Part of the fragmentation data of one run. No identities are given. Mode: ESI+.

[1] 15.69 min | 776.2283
355.0690 : 100
299.0628 : 48
359.0283 : 41
223.0625 : 39
356.0688 : 27
285.0093 : 26
371.0977 : 20
357.0678 : 20
429.0858 : 19
281.0513 : 13
360.0273 : 12
300.0623 : 11
341.0170 : 10
167.0551 : 9
225.0406 : 9
361.0296 : 8
430.0903 : 7
266.9993 : 7
373.0808 : 7
372.0992 : 7
301.0597 : 7
286.0117 : 6
297.0836 : 6
415.0331 : 6
149.0452 : 6
445.1255 : 4

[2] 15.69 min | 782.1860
782.1884 : 100
357.0675 : 25
355.0689 : 17
223.0621 : 10
358.0657 : 9
184.0752 : 8
301.0599 : 8
356.0740 : 7
359.0615 : 7
225.0635 : 7
374.0958 : 6
431.0809 : 6
359.0334 : 6
373.0912 : 6
299.0589 : 5
360.0312 : 5
300.0591 : 5
285.0074 : 5
361.0296 : 5
432.0881 : 4
372.1036 : 4
225.0421 : 4
281.0487 : 4
343.0097 : 4
287.0034 : 4
433.0822 : 3
226.0657 : 3
430.0859 : 3
268.9909 : 3
282.0598 : 3
207.0305 : 3
303.0584 : 3
481.3474 : 3
298.0857 : 3
362.0305 : 2
167.0566 : 2

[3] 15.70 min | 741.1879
299.0606 : 100
359.0255 : 45
281.0494 : 45
149.0441 : 45
739.5500 : 37
167.0557 : 36
239.0989 : 25
415.0341 : 25
225.0395 : 25
360.0299 : 23
285.0094 : 22
300.0633 : 22
647.4271 : 20
240.0979 : 16
341.0164 : 16
461.2876 : 16
355.0681 : 15
685.4309 : 14
639.3864 : 13
416.0261 : 13
591.3511 : 12
583.3099 : 12
429.0843 : 12
356.0670 : 11
584.3277 : 11
695.4377 : 11
169.0557 : 10
345.9764 : 10
344.9818 : 9
535.3049 : 9
147.0648 : 9
361.0247 : 9
737.5652 : 9
357.0650 : 8
221.0812 : 8
226.0441 : 7

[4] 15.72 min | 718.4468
702.4003 : 100
669.4037 : 56
703.4066 : 43
670.4081 : 33
497.2773 : 26
671.4078 : 10
498.2807 : 9
514.2541 : 9
704.4037 : 8
416.3122 : 8
551.3246 : 7
687.4128 : 6
228.1493 : 6
481.2643 : 5
495.2661 : 5
402.2863 : 4

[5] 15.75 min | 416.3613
151.0752 : 100
150.0677 : 22
191.1066 : 21
416.3633 : 14
152.0835 : 6
159.1176 : 4

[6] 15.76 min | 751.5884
357.2794 : 100
358.2796 : 37
359.2922 : 23
339.2685 : 15
195.1383 : 11
709.3726 : 10
247.1710 : 10
235.1688 : 10
360.2932 : 10
323.1926 : 9
627.4622 : 9
325.2051 : 9
243.2164 : 8
193.1244 : 8
357.2409 : 7
275.1996 : 7
223.1737 : 7
473.2100 : 6
323.2694 : 6
311.2701 : 6
715.5723 : 6
221.1547 : 6
322.2725 : 6
215.1838 : 5
156.9664 : 5
710.3804 : 5
233.1555 : 5
117.0889 : 5
249.1889 : 5
123.1180 : 5
695.4771 : 5
229.1962 : 5
475.2194 : 5
629.4749 : 5
181.1228 : 5
197.1161 : 5

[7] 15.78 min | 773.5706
773.5670 : 100
223.0685 : 9
415.2856 : 7
299.0597 : 7
358.2841 : 7
355.0657 : 6
416.2884 : 6
357.2781 : 6
429.0886 : 5
277.1775 : 5
359.2997 : 5
221.1185 : 4
360.2873 : 4
184.0689 : 4
371.0954 : 4
123.0409 : 4
341.0211 : 3
771.6024 : 3
167.0532 : 3
716.5496 : 3
191.1776 : 3
281.0492 : 3
177.1548 : 3
399.2149 : 3

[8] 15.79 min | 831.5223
795.5565 : 100
796.5568 : 57
437.2670 : 13
797.5526 : 9
175.1349 : 8
439.1985 : 8
166.0970 : 7
797.4963 : 6
225.1185 : 6
489.3799 : 6
702.4065 : 6
685.4375 : 6
143.1116 : 5
313.2741 : 5
241.8907 : 5

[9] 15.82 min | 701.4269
701.4293 : 100
671.3859 : 3
699.5380 : 2
284.8182 : 1
261.2272 : 1
421.2927 : 1
99.1209 : 1
135.1197 : 1
193.0518 : 1
685.3933 : 1
195.1026 : 1
437.2011 : 1
217.0442 : 1
672.3714 : 1
123.0418 : 1

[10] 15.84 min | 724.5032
685.4346 : 100
686.4358 : 35
551.3271 : 11
495.2671 : 10
607.3942 : 8
661.4395 : 8
549.3119 : 7
605.3758 : 5
663.4476 : 5
606.3764 : 5
679.4468 : 4
687.4583 : 4

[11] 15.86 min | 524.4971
264.2677 : 100
252.2694 : 15
282.2807 : 12
265.2726 : 9
283.2892 : 4

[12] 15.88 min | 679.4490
549.3147 : 100
605.3734 : 73
377.2630 : 70
495.2656 : 66
493.2490 : 62
677.5337 : 59
551.3273 : 51
567.3269 : 45
511.2582 : 42
439.2021 : 40
607.3864 : 39
661.4406 : 39
550.3138 : 30
383.1461 : 27
494.2533 : 23
606.3849 : 23
679.4464 : 21
623.3757 : 19
568.3302 : 19
552.3275 : 19
496.2605 : 19
662.4393 : 18
401.2596 : 15
608.3905 : 14
437.1849 : 14
512.2683 : 13
663.4526 : 13
378.2679 : 12
677.4623 : 12
455.1910 : 12
440.2078 : 9
569.2947 : 9
323.2586 : 8
307.1041 : 8
497.2693 : 7
624.4025 : 7

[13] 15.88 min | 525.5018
264.2693 : 100
265.2712 : 15
252.2653 : 14
282.2773 : 12
209.0768 : 5

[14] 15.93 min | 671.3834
671.3835 : 100
414.2941 : 4
377.2597 : 4
225.1572 : 3
209.0802 : 3
415.3084 : 3
341.1666 : 3
309.2484 : 3
193.0742 : 2
133.1037 : 2
239.0694 : 2
353.1192 : 2
669.5422 : 2

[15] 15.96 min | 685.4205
683.5291 : 100
123.0425 : 37

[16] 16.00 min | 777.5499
777.5496 : 100
521.3047 : 19
497.3065 : 17
401.2629 : 15
498.3087 : 7
522.3324 : 3
402.2691 : 3
639.5044 : 3
299.0543 : 3
338.2791 : 3
757.5396 : 3
495.2913 : 2
337.2701 : 2
313.2698 : 2
185.0477 : 2
233.1726 : 2
85.0301 : 2
447.2924 : 2
756.5244 : 2
179.0836 : 2
243.2096 : 2
507.0505 : 2
775.5467 : 2

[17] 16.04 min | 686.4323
686.4379 : 100
683.5410 : 5
684.5348 : 3
576.5027 : 1
575.4893 : 1
123.0411 : 1
175.0360 : 1
193.0821 : 1
279.1553 : 1

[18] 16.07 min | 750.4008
709.3824 : 100
710.3821 : 57
711.3801 : 49
148.9978 : 33
621.4861 : 12
747.4973 : 10
712.3725 : 9
622.4883 : 9
325.2079 : 8
748.4927 : 8
467.2576 : 7
693.3345 : 7
475.2104 : 6
623.4891 : 6
627.4597 : 5
123.0406 : 5
599.5118 : 5
685.3559 : 4
600.5029 : 4

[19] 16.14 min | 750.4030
709.3813 : 100
710.3837 : 44
711.3799 : 39
712.3787 : 12
148.9984 : 9
693.3456 : 5

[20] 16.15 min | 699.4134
699.4145 : 100
697.5406 : 19
419.2570 : 12
123.0463 : 6
121.0659 : 5
109.1007 : 4
249.1146 : 4
497.2798 : 4
359.2488 : 4
401.2723 : 4
229.1839 : 3
255.1651 : 3
697.4606 : 3
295.2118 : 3
667.4186 : 3

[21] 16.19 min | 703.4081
671.3827 : 100
701.4299 : 61
672.3854 : 34
703.4150 : 28
700.4240 : 19
483.2274 : 18
685.4058 : 11
673.3949 : 9
645.3681 : 7
646.3652 : 5
495.2580 : 5
686.3905 : 4
631.3173 : 4

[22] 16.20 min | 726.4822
685.4348 : 100
686.4373 : 54
647.4211 : 18
687.4402 : 15
648.4265 : 8
599.4994 : 7
591.3576 : 6

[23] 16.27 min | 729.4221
685.4348 : 100
686.4393 : 77
729.4238 : 70
687.4445 : 17
619.4736 : 9
647.4184 : 8
134.9819 : 7
683.4170 : 7
597.4777 : 5
592.3675 : 5
620.4789 : 5
687.3850 : 5

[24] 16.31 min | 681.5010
401.2661 : 100
681.5085 : 90
551.3220 : 78
495.2612 : 67
607.3904 : 33
549.3144 : 25
402.2704 : 23
552.3333 : 20
567.3334 : 20
439.2163 : 19
496.2451 : 17
550.3022 : 15
403.2824 : 15
608.4010 : 14
679.4835 : 13
568.3260 : 13
225.1037 : 13
403.2570 : 12
440.1997 : 12
266.2496 : 11
277.0612 : 10
621.4733 : 10
251.1237 : 10

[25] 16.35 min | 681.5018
401.2655 : 100
681.5049 : 78
402.2701 : 20
495.2571 : 8
551.3275 : 7
403.2767 : 6
439.2048 : 5
663.4515 : 5
608.4070 : 5
496.2744 : 4

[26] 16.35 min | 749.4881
681.5086 : 100
709.3795 : 80
401.2652 : 62
682.5090 : 57
148.9964 : 52
710.3844 : 36
711.3877 : 30
747.4922 : 26
621.4836 : 22
402.2674 : 21
683.4970 : 20
599.5041 : 16
622.4879 : 12
403.2733 : 9
467.2584 : 9
681.4237 : 8
600.5081 : 7
621.4232 : 6
389.2552 : 6
712.3892 : 6
711.2944 : 5
381.2389 : 5
165.0963 : 5
314.2838 : 5
747.5809 : 4
709.2861 : 4
512.3277 : 4
264.2372 : 4
639.4975 : 4

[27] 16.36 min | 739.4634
681.5085 : 100
401.2630 : 78
682.5042 : 55
402.2672 : 18
683.5039 : 9
339.1425 : 6
737.5672 : 5
325.1622 : 5
403.2762 : 5
509.2468 : 4
684.5123 : 4

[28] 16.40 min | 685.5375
685.5356 : 100
402.2663 : 41
401.2624 : 37
682.5029 : 30
683.5078 : 27
403.2767 : 12
385.2691 : 9
323.2534 : 9
177.0878 : 9
339.2670 : 7
195.1115 : 6
683.3687 : 6
145.1027 : 6
149.1313 : 6
321.2521 : 6
414.2917 : 6
137.1230 : 5
221.1334 : 5
251.2310 : 5
311.1384 : 5

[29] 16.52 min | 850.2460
355.0703 : 100
356.0688 : 36
359.0291 : 30
299.0589 : 29
371.1024 : 28
285.0105 : 22
429.0888 : 20
357.0682 : 19
223.0653 : 18
281.0513 : 12
445.1158 : 12
372.1017 : 11
225.0429 : 10
297.0801 : 10
361.0312 : 8
360.0319 : 7
430.0856 : 7
373.0777 : 6
239.0951 : 6
286.0078 : 6
224.0642 : 6
287.0042 : 6
266.9983 : 5
301.0598 : 5
415.0336 : 5
149.0433 : 4
416.0376 : 4
300.0621 : 4
227.0452 : 4

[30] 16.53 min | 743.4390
743.4452 : 100
740.5485 : 13
148.9957 : 13
702.4098 : 12
741.4631 : 11
599.5009 : 10
465.2437 : 6
701.4297 : 6
703.3923 : 5
265.1088 : 5
443.2686 : 5
629.4696 : 4
741.6517 : 4
741.5499 : 4
285.0164 : 4
683.5934 : 4
125.1284 : 4
358.9465 : 3

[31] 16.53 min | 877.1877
541.1248 : 100
433.0762 : 34
542.1199 : 30
467.1000 : 20
543.1218 : 17
359.0594 : 12
544.1136 : 9
468.1024 : 9
469.1087 : 8
360.0611 : 8
615.1592 : 8
211.0182 : 7
435.0784 : 7
217.1017 : 6
616.1316 : 5
434.0696 : 5
874.6685 : 5
875.1782 : 5
470.1120 : 4

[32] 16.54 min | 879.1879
541.1202 : 100
542.1229 : 36
467.1013 : 34
543.1141 : 32
359.0514 : 23
433.0816 : 19
468.0993 : 16
544.1215 : 14
361.0555 : 13
434.0718 : 9
285.0364 : 8
360.0544 : 7
435.0724 : 7
616.1393 : 6
625.4583 : 6
689.1750 : 6
209.0829 : 6
436.0640 : 6
743.4701 : 6
211.0139 : 5
617.1442 : 5
470.1066 : 5
469.0952 : 5
504.3316 : 4

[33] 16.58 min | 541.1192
541.1177 : 100
256.2642 : 22
311.2931 : 14
264.2700 : 10
284.2872 : 10
191.0643 : 5
301.0697 : 5
237.1097 : 4
283.2599 : 4
285.2983 : 4
257.2619 : 4
485.2586 : 4
138.0572 : 4
123.0469 : 4

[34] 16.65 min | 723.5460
723.5558 : 100
685.4339 : 89
148.9971 : 37
445.2939 : 36
361.2713 : 20
595.4658 : 19
573.4908 : 15
446.2972 : 15
551.3306 : 13
596.4775 : 12
686.4343 : 11
465.2320 : 10
721.4965 : 9
495.2600 : 8
552.3269 : 7
121.0666 : 6
445.2390 : 5
599.5074 : 5
663.4327 : 5
141.1577 : 5
149.0923 : 5
364.1632 : 5
93.0696 : 5
661.4316 : 4
663.5195 : 4
686.3484 : 4
607.3904 : 4
247.1641 : 4
435.2156 : 4
633.3870 : 4
362.2897 : 4

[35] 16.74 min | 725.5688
685.4370 : 100
725.5660 : 47
686.4399 : 42
723.5541 : 8
687.4421 : 8
495.2666 : 4

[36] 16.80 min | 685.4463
575.4977 : 100

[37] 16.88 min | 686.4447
686.4372 : 100
401.2657 : 6
684.5241 : 6
683.5104 : 4
683.4305 : 3
623.5062 : 3
123.0436 : 3
402.2899 : 2
381.1851 : 2
684.7059 : 2
253.1352 : 2

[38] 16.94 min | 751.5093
683.5208 : 100
401.2663 : 91
684.5245 : 60
402.2678 : 23
709.3873 : 17
403.2768 : 16
710.3782 : 12
685.5320 : 10
683.4470 : 8
703.5248 : 7
683.4032 : 5
105.0725 : 5
684.4601 : 5
581.4879 : 4
623.5124 : 4
711.3646 : 4
173.1612 : 4
237.1446 : 4

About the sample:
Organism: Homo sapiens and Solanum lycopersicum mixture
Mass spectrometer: maXis
Serum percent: 20
Extract: 70/30 methanol/water, SPE Oasis HLB
Material: mixture of human serum (NIST SRM 1950), human fecal extracts and tomato seedling extract
Data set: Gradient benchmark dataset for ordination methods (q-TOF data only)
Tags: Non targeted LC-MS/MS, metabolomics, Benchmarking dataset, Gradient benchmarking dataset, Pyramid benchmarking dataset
